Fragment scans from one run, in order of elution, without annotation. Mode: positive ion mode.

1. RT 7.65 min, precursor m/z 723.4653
strong (>30%): 723.4638
medium (5-30%): 721.5064
weak (<5%): 191.0721 227.1218 264.2604 337.1060 338.1036 379.2019 415.2252 720.4266

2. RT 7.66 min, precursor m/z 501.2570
strong (>30%): 215.0419 501.2574
medium (5-30%): 233.0524 345.1381 371.1220 399.1868 401.2028 427.1821 445.1946 446.2011

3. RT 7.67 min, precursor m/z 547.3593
strong (>30%): 337.1015 545.3642 547.3599
medium (5-30%): 184.0662 233.0744 261.1140 296.1892 338.1039 503.3212
weak (<5%): 339.1097

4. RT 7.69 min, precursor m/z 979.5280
strong (>30%): 501.2572
medium (5-30%): 101.0587 232.1375 337.1086 343.1534 501.3145 501.4036 502.2627 503.2621 903.9194

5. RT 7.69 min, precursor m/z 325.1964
strong (>30%): 186.2185 325.1949
medium (5-30%): 119.0822 123.1108 147.0086 184.2005 187.2221 210.1191 243.1304

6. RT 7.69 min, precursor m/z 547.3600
strong (>30%): 337.1047 545.3634 545.4030 547.3574
medium (5-30%): 97.1055 233.0717 311.2634 338.1087 363.1552 487.3544

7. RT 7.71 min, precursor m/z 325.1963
strong (>30%): 186.2178 325.1950
medium (5-30%): 107.0419 150.0633 163.0446 185.2054 187.2244 228.9748 269.1369 306.2405

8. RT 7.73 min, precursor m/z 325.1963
strong (>30%): 186.2193 325.1964
medium (5-30%): 131.0363 168.0592 184.2048 187.2226 269.1338
weak (<5%): 129.0196 203.0478 272.0900

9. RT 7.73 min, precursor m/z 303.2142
strong (>30%): 89.0186 99.0031
medium (5-30%): 91.0254 145.0820
weak (<5%): 98.9581 101.0109 107.0286 116.9575 117.0126 149.0636

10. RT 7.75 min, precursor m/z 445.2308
strong (>30%): 443.3326
medium (5-30%): 179.0651 259.0321 315.0952 333.1053 389.1682 445.2312
weak (<5%): 287.0984 343.1617 371.1577

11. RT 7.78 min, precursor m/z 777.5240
strong (>30%): 355.2796 445.2308
medium (5-30%): 356.2828 446.2335
weak (<5%): 389.1683 447.2351

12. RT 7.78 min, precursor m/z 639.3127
strong (>30%): 325.1955 337.1022
medium (5-30%): 326.1996 338.1051

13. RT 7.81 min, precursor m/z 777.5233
strong (>30%): 355.2796 445.2298
medium (5-30%): 356.2823 446.2345
weak (<5%): 357.2870 389.1664 423.2488 447.2380 461.2251

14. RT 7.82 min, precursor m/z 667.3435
strong (>30%): 325.1955 365.1340 664.4657
medium (5-30%): 326.2001 355.2799 366.1369 663.4631 665.4691
weak (<5%): 356.2813 367.1425

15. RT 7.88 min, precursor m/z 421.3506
strong (>30%): 152.9906 162.9766 180.9862
medium (5-30%): 89.0537 134.9788 198.9986
weak (<5%): 107.0805 133.0982 145.0957 419.2723

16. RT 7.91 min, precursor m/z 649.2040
strong (>30%): 337.1020 649.2045
medium (5-30%): 149.0568 338.1064 527.1655 647.4053
weak (<5%): 150.0587 163.0665 365.1337 528.1735

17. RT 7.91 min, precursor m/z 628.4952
strong (>30%): 325.1964 337.1035
medium (5-30%): 149.0566 177.1093 261.1057 311.2570 326.2017 338.1044 409.1246 507.1937

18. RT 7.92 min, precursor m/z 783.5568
strong (>30%): 355.2804 451.2641
medium (5-30%): 356.2811 452.2668
weak (<5%): 357.2873 453.2754

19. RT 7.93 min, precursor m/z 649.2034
strong (>30%): 337.1023 649.2027
medium (5-30%): 149.0556 338.1047 527.1677
weak (<5%): 105.0294 163.0706 365.1317 647.4078

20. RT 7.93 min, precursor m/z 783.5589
strong (>30%): 355.2791
medium (5-30%): 356.2838 451.2647 452.2675
weak (<5%): 357.2855

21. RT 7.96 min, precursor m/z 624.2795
strong (>30%): 163.0723 337.1024
medium (5-30%): 105.0305 149.0572 164.0752 311.2541 312.2570 325.1964 338.1078
weak (<5%): 133.0803

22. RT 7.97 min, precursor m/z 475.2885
strong (>30%): 123.0040 141.0143 159.0257 169.0088 187.0209
medium (5-30%): 188.0226 197.0054 215.0169 225.0715 243.0797

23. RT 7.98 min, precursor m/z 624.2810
strong (>30%): 163.0717 337.1018
medium (5-30%): 105.0290 149.0551 150.0582 164.0773 311.2523 325.1968 338.1064 429.3722

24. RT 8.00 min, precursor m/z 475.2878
strong (>30%): 141.0141 159.0238 169.0104 187.0192
medium (5-30%): 123.0042 150.9971 163.0717 197.0060 215.0159 225.0695

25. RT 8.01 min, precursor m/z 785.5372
strong (>30%): 497.2701 498.2717
medium (5-30%): 184.0688 248.1108 283.2630 338.0985 355.2821 365.1355 445.2333 455.1710

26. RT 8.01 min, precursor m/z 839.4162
strong (>30%): 497.2690 498.2737
medium (5-30%): 191.0690 365.1374 366.1377 369.2995 476.2872 499.2879 819.5502 837.5861

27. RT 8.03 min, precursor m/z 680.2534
strong (>30%): 337.1019 365.1336
medium (5-30%): 338.1066 366.1364 677.4822
weak (<5%): 367.1372

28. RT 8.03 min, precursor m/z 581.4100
strong (>30%): 133.0807 177.1083 197.2205 267.1530 285.2765 337.1088 371.2253 567.4459
medium (5-30%): 217.0414 221.1344

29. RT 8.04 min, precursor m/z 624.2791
strong (>30%): 163.0720
medium (5-30%): 105.0287 164.0741 325.1961 337.1044
weak (<5%): 221.1158 311.2563 338.1072 409.1212 429.3731

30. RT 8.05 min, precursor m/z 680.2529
strong (>30%): 337.1018 365.1336
medium (5-30%): 338.1027 366.1352 677.4813
weak (<5%): 184.0665 367.1412 678.4822

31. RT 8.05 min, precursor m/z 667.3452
strong (>30%): 325.1962 355.2807 365.1332
medium (5-30%): 203.0662 257.0758 326.1970 337.1020 356.2777 366.1414 665.4239

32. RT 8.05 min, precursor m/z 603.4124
strong (>30%): 365.1335
medium (5-30%): 163.0695 261.1076 337.0972 366.1344 565.2581 601.3988 603.4129
weak (<5%): 367.1397 433.1931

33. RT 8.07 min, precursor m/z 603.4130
strong (>30%): 261.1070 365.1344 601.4055
medium (5-30%): 141.1592 163.0712 254.1393 337.1009 366.1371 595.3938 603.4127

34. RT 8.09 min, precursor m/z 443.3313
strong (>30%): 443.3329
medium (5-30%): 95.0782 121.0631 123.0765 149.0557 167.0679 195.0633 213.0730 223.1313 241.0653

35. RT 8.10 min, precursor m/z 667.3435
strong (>30%): 325.1965 365.1358
medium (5-30%): 184.0696 337.1019 345.1371 355.2778 366.1353 609.3224
weak (<5%): 133.0800 326.1862

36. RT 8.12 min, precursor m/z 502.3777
strong (>30%): 499.3746 502.3783
medium (5-30%): 273.1756 485.3293 500.3740
weak (<5%): 95.0809 193.1097 352.2018 411.3193 451.1980

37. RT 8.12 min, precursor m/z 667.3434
strong (>30%): 325.1976 365.1331
medium (5-30%): 131.0840 185.0581 337.1038 355.2769 366.1366 451.2645 609.3270 665.4335

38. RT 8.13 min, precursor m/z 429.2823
strong (>30%): 125.0933 151.0708 179.0668 197.0776 225.0744
medium (5-30%): 95.0812 107.0821 109.0248 135.0742 207.0574

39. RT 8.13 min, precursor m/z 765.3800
strong (>30%): 451.2641
medium (5-30%): 337.1021 452.2671
weak (<5%): 338.1081 453.2677

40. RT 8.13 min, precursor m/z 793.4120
strong (>30%): 365.1329 451.2648
medium (5-30%): 366.1369 452.2664 479.2583
weak (<5%): 149.0575 337.1063 369.2899 775.5336 776.5292

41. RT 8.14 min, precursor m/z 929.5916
strong (>30%): 337.1022 499.3754 927.4495 929.5895
medium (5-30%): 371.2215 451.2580 452.2708 500.3787 926.5613 927.5707

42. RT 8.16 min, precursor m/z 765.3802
strong (>30%): 451.2640
medium (5-30%): 337.1016 452.2678
weak (<5%): 338.1041

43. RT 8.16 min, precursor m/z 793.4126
strong (>30%): 365.1343 451.2638
medium (5-30%): 337.0981 366.1361 369.2971 452.2690 453.2667
weak (<5%): 367.1429 480.2644 775.5276

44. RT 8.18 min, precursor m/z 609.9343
strong (>30%): 117.0867 175.1293 233.1706 395.3635 608.3732
medium (5-30%): 115.0714 133.0821 291.2125 389.2555 396.3723

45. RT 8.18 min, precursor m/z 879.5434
strong (>30%): 451.2632 863.5812
medium (5-30%): 133.0855 273.2358 337.1027 407.1732 452.2714 529.3109 564.2814 864.5972

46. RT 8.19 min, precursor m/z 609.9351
strong (>30%): 117.0874 175.1323 233.1697 291.2134 365.1288 389.2548 395.3629 396.3659
medium (5-30%): 163.0737 608.3844

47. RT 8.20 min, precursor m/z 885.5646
strong (>30%): 885.5629
medium (5-30%): 89.0561 177.1084 212.1456 220.1091 227.1169 405.2143 557.2322 572.3066 865.5901

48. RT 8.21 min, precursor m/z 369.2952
strong (>30%): 369.2941
medium (5-30%): 137.0565 159.9946 217.1534 285.2277 305.1785 311.1920 314.8948 367.2780
weak (<5%): 333.2748

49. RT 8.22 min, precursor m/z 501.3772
strong (>30%): 501.3747
medium (5-30%): 154.0820 499.3715
weak (<5%): 81.0655 177.1273 261.1069 289.2465 315.1704 498.8047 499.2963

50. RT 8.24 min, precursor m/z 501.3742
strong (>30%): 501.3745
medium (5-30%): 261.1024 499.3716
weak (<5%): 105.0640 124.0732 146.9811 149.0904 154.0849 289.2545 486.3308

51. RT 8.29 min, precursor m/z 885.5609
strong (>30%): 885.5682
medium (5-30%): 142.1630 149.0553 191.1007 227.1169 337.1027 464.0288 519.3426 718.6738 864.5777

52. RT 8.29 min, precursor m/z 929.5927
strong (>30%): 929.5917
medium (5-30%): 149.0928 177.1097 337.1023 339.1758 499.1838 532.5735 867.4295 908.6117 927.4557

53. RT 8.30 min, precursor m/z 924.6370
strong (>30%): 922.0086
medium (5-30%): 337.1019 907.6132 908.6121 923.0196
weak (<5%): 133.0860 185.1846 273.2438 429.2615 909.6050

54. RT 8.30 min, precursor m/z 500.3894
strong (>30%): 121.0597 133.0843 147.0773 163.0684 165.0896 231.1685 261.1093 276.1352 497.2883 497.3556

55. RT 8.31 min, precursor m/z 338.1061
strong (>30%): 224.1258
medium (5-30%): 150.0886 194.0758 195.0845 225.1320 336.2520
weak (<5%): 93.0637 109.0973 151.0936 164.1055

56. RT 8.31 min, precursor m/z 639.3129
strong (>30%): 325.1969 337.1020
medium (5-30%): 326.1993 338.1072 637.4155
weak (<5%): 269.1357 365.1291 395.3667 407.2987 636.4183

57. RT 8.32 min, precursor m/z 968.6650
strong (>30%): 495.2498 503.3040 951.6451 952.6400
medium (5-30%): 264.2624 345.1266 610.5913 668.4323 953.6431 954.6375

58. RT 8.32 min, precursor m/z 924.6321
strong (>30%): 922.0087
medium (5-30%): 503.2979 907.6072 908.6122 923.0175
weak (<5%): 185.1835 337.1004 429.2526 867.4457 921.4735

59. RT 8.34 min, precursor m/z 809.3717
strong (>30%): 495.2555
medium (5-30%): 337.1038 496.2565 497.2579
weak (<5%): 439.1871

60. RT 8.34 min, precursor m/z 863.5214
strong (>30%): 863.5231
medium (5-30%): 125.0016 133.0896 495.2496 524.4366 841.6892 859.5565 860.5601
weak (<5%): 294.2112 485.5016

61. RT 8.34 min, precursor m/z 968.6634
strong (>30%): 495.2558 496.2568 951.6293
medium (5-30%): 357.2263 495.3473 495.4810 497.2657 499.3710 952.6387 953.6426

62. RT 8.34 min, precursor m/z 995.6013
strong (>30%): 995.6057
medium (5-30%): 237.1156 519.2117 527.2778 535.3097 544.5155 623.2958 694.8267 992.6345 992.6961

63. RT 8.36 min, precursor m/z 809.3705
strong (>30%): 495.2546
medium (5-30%): 337.1010 496.2564
weak (<5%): 151.0920 439.1977 493.3464 497.2596 807.4876 809.3718

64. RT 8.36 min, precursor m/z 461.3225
strong (>30%): 461.3191
medium (5-30%): 91.0524 109.0975 155.1146 193.1139 197.1304 407.3383 425.3284 458.3496 459.3406

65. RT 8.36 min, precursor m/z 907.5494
strong (>30%): 907.5425
medium (5-30%): 129.0503 177.1081 263.2258 380.3806 498.8564 530.8649 591.3177 597.2854 672.2546

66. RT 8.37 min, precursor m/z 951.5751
strong (>30%): 951.5746
medium (5-30%): 177.1125 337.1006 392.2128 466.2256
weak (<5%): 89.0556 366.1756 603.3164 705.3165 859.7715

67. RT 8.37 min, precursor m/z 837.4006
strong (>30%): 365.1331 495.2563 819.5541 820.5623
medium (5-30%): 149.0563 185.1909 366.1374 496.2628 497.2701 835.4626

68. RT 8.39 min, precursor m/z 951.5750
strong (>30%): 951.5704
medium (5-30%): 155.0885 411.0851 450.7351 473.4681 477.4582 554.4976 658.9708 712.4136 949.6141

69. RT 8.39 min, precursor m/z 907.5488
strong (>30%): 907.5493
medium (5-30%): 149.0571 177.1086 348.1598 411.3591 454.9502 490.0373 592.3297 905.5400
weak (<5%): 365.2157

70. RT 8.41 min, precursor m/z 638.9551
strong (>30%): 325.1939 337.1008
medium (5-30%): 117.0878 175.1295 233.1696 291.2159 326.1956 338.1074 389.2429 621.4234

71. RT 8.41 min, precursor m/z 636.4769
strong (>30%): 233.1697 325.1952 337.1029
medium (5-30%): 117.0877 133.0819 175.1294 291.2129 331.2056 338.1058 407.2997

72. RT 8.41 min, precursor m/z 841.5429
strong (>30%): 841.5414
medium (5-30%): 221.1405 324.1837 361.0055 365.1345 366.1396 489.3437 495.2561 496.2634 497.2530

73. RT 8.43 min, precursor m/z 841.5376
strong (>30%): 841.5367
medium (5-30%): 365.1343 366.1400 367.1284 399.8701 495.2554 496.2615 523.2699 525.2856 581.4356

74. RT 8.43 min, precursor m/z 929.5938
strong (>30%): 929.5970
medium (5-30%): 337.1053 338.9422 615.2934 616.4235 877.4985 908.6246 909.6101 927.4340 927.5907

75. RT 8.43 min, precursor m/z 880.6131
strong (>30%): 863.5809 864.5942
medium (5-30%): 133.0824 141.1565 177.1054 229.2110 365.1333 565.3159 591.3539 865.6395

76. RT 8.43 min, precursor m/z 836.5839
strong (>30%): 365.1318 495.2573 819.5557
medium (5-30%): 133.0824 141.1591 273.2426 496.2684 523.2892 524.2811 820.5557

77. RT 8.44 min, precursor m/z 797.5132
strong (>30%): 797.5124
medium (5-30%): 133.0806 149.0576 262.2541 323.0823 337.0956 445.3124 483.3913 495.2499 777.5353

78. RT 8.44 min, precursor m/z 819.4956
strong (>30%): 819.4922
medium (5-30%): 149.1000 163.1448 189.1181 365.1390 403.1695 477.3643 499.9905 520.3960 757.3484

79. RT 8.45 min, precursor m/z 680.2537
strong (>30%): 337.1020 365.1340
medium (5-30%): 338.1054 366.1382 677.2391 678.2424
weak (<5%): 367.1442

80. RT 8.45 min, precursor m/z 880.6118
strong (>30%): 863.5790 864.5846
medium (5-30%): 141.1621 227.1299 229.2153 273.2400 459.2731 503.2897 567.3222 877.5551

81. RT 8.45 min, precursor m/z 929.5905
strong (>30%): 929.5943
medium (5-30%): 337.1003 341.1945 439.9084 498.3614 615.2923 617.2913 719.3676 909.6088 927.4502

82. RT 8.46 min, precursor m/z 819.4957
strong (>30%): 819.4995
medium (5-30%): 89.0555 133.0799 337.1030 427.2338
weak (<5%): 89.0697 366.1399 502.5633 507.3350 507.3951

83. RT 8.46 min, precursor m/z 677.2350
strong (>30%): 337.1014 365.1333
medium (5-30%): 338.1072 366.1364 677.2321
weak (<5%): 163.0701 184.0698 457.1182 512.4280 514.4160

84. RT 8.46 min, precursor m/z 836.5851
strong (>30%): 497.2655 601.3093 819.5633 820.5643
medium (5-30%): 366.1359 463.2697 495.2563 523.2816 597.2805 821.5538

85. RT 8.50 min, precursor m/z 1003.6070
strong (>30%): 601.3095 602.3148
medium (5-30%): 425.2835 603.3105
weak (<5%): 423.3513 426.2905 427.3034 427.3406 579.3308 603.3675

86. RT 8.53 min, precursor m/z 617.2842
strong (>30%): 615.4228 617.2835
medium (5-30%): 89.0555 125.0982 149.0570 161.1257 191.1057 338.0455 459.2684 563.2197

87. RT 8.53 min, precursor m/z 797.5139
strong (>30%): 481.2771 797.5172
medium (5-30%): 337.1034 338.1087 482.2755 483.3725 489.3355 601.3096 602.3118 795.4935

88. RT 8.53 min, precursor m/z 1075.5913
strong (>30%): 601.3103 602.3115
medium (5-30%): 497.2722 579.3325
weak (<5%): 497.3621 498.2727 580.3262 603.3272 604.3094 725.1494

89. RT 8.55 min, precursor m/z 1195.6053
strong (>30%): 617.2861 618.2930
medium (5-30%): 601.3093 602.3039 619.2881
weak (<5%): 579.3259 599.4295 614.3063 620.2851

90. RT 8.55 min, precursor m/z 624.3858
strong (>30%): 262.9918
medium (5-30%): 180.9866 234.9980 237.0488 244.9821 325.1991 375.1070 411.3640 412.3665 449.1884

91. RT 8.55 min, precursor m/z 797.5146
strong (>30%): 481.2741
medium (5-30%): 337.1013 338.1082 482.2794 797.5106
weak (<5%): 262.2494 401.2824 483.2739 483.3718 601.3130

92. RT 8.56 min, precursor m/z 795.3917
strong (>30%): 481.2770 482.2789
medium (5-30%): 337.1029 338.1027 483.2770
weak (<5%): 483.3820 601.3038 602.3151 775.5278 776.5292

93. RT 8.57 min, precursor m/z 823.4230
strong (>30%): 365.1362 481.2749 482.2808 820.4996
medium (5-30%): 245.1022 309.2807 366.1363 479.2589 819.4949 821.5023

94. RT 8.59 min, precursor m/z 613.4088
strong (>30%): 613.4048
medium (5-30%): 180.9858 340.1872 365.1340 395.3697
weak (<5%): 162.9729 167.1030 293.1168 431.1146 459.2743

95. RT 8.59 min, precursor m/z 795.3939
strong (>30%): 337.1022 479.2588 481.2772
medium (5-30%): 338.1078 459.2558 480.2704 482.2847 483.3766 775.5290 776.5399

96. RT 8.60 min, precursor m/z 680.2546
strong (>30%): 337.1010 365.1348
medium (5-30%): 338.1056 366.1360
weak (<5%): 184.0682 339.1059 367.1339 613.4019

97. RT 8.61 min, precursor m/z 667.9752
strong (>30%): 117.0875 175.1322 233.1694 283.2615 325.1983 365.1333 366.1399 665.4338
medium (5-30%): 653.4797 666.4365

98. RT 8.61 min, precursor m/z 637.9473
strong (>30%): 325.1981 337.1021
medium (5-30%): 115.0708 117.0863 311.1772 326.2065 329.1830 338.1090 396.3662 443.3455

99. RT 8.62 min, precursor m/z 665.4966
strong (>30%): 117.0853 175.1284 233.1705 325.1944 365.1326
medium (5-30%): 115.0704 186.1166 326.2002 349.2502 484.4340

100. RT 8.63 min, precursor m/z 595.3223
strong (>30%): 180.9853 262.9925
medium (5-30%): 198.9961 234.9973 237.0479 244.9831 263.9976 319.0518 375.1193 449.1942

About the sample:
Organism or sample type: Homo sapiens
Mass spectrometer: maXis
Study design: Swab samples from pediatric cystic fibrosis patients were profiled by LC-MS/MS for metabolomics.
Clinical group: pediatric cystic fibrosis
Method: maXis LC-MS/MS
Project: Pediatric CF samples
MassIVE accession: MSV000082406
